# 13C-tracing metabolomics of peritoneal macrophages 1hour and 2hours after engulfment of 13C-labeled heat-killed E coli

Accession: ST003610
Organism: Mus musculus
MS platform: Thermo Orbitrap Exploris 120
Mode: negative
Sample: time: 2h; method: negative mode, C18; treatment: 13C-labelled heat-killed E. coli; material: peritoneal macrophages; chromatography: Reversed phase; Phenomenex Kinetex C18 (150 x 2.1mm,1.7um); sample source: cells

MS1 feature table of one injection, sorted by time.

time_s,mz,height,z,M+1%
133,545.264,2.6e5,-,-
133,595.371,2.2e5,-,-
133,858.679,1.9e5,-,-
133,100.934,1.9e5,-,-
133,97.579,1.8e5,-,-
133,349.215,1.7e5,-,-
133,735.538,1.7e5,-,-
133,480.118,1.5e5,-,-
133,308.198,3.0e5,-,-
133,598.370,2.7e5,-,-
133,409.262,2.4e5,-,-
133,256.236,2.1e5,-,-
133,515.181,1.3e5,-,-
133,94.075,9.9e4,-,-
134,80.917,5.4e5,-,-
134,339.236,4.0e5,-,-
134,452.294,3.7e5,-,-
134,378.301,3.2e5,-,-
134,755.527,1.6e5,-,-
134,227.202,1.5e5,-,-
134,408.269,5.2e5,1,44
134,419.169,3.0e5,-,-
134,161.914,2.1e5,-,-
134,747.517,2.0e5,-,-
134,758.497,1.8e5,-,-
134,703.598,1.4e5,-,-
134,357.247,4.3e5,-,-
134,455.277,3.5e5,-,-
134,871.691,3.5e5,-,-
134,780.592,3.1e5,-,-
134,758.578,2.1e5,-,-
134,101.024,1.8e5,-,-
134,367.273,1.7e5,-,-
134,406.307,1.3e5,-,-
134,688.581,4.3e5,-,-
134,677.449,3.5e5,-,-
134,837.547,3.3e5,-,-
134,134.897,3.3e5,-,-
134,475.382,2.1e5,-,-
134,435.164,2.1e5,-,-
134,817.580,2.0e5,-,-
134,816.531,1.4e5,-,-
134,704.569,1.3e5,-,-
134,379.235,1.2e5,-,-
135,381.195,5.5e5,-,-
135,455.268,5.1e5,-,-
135,481.115,2.6e5,-,-
135,417.208,2.4e5,-,-
135,734.498,2.1e5,-,-
135,495.300,2.0e5,-,-
135,762.584,1.8e5,-,-
135,504.211,1.5e5,-,-
135,791.486,3.4e5,-,-
135,840.569,3.3e5,-,-
135,387.294,3.2e5,-,-
135,738.508,2.0e5,-,-
135,763.533,1.5e5,-,-
135,599.508,1.4e5,-,-
135,80.002,1.1e5,-,-
135,481.302,3.8e5,-,-
135,221.155,3.6e5,-,-
135,747.566,2.7e5,-,-
135,65.014,2.6e5,-,-
135,345.283,2.5e5,-,-
135,586.531,2.3e5,-,-
135,527.451,2.1e5,-,-
135,448.239,1.5e5,-,-
135,408.269,5.6e5,-,-
135,367.269,5.1e5,-,-
135,341.270,4.0e5,-,-
135,534.354,3.9e5,-,-
135,166.994,3.2e5,-,-
135,369.268,3.2e5,-,-
135,429.245,2.6e5,-,-
135,138.890,2.0e5,-,-
135,161.021,1.8e5,-,-
135,160.038,1.2e5,-,-
136,594.376,5.6e5,-,-
136,744.555,5.1e5,-,-
136,433.167,4.8e5,-,-
136,343.267,3.9e5,-,-
136,197.155,3.5e5,-,-
136,389.335,3.4e5,-,-
136,539.326,3.1e5,-,-
136,522.221,2.7e5,-,-
136,132.868,2.5e5,-,-
136,738.540,2.4e5,-,-
136,872.694,2.4e5,-,-
136,392.292,2.0e5,-,-
136,380.248,1.9e5,-,-
136,641.573,1.8e5,-,-
136,513.238,3.5e5,-,-
136,405.286,3.3e5,-,-
136,365.280,3.0e5,-,-
136,762.529,2.9e5,-,-
136,419.169,2.6e5,-,-
136,285.244,2.5e5,-,-
136,470.286,2.4e5,-,-
136,93.021,1.9e5,-,-
136,71.014,1.8e5,-,-
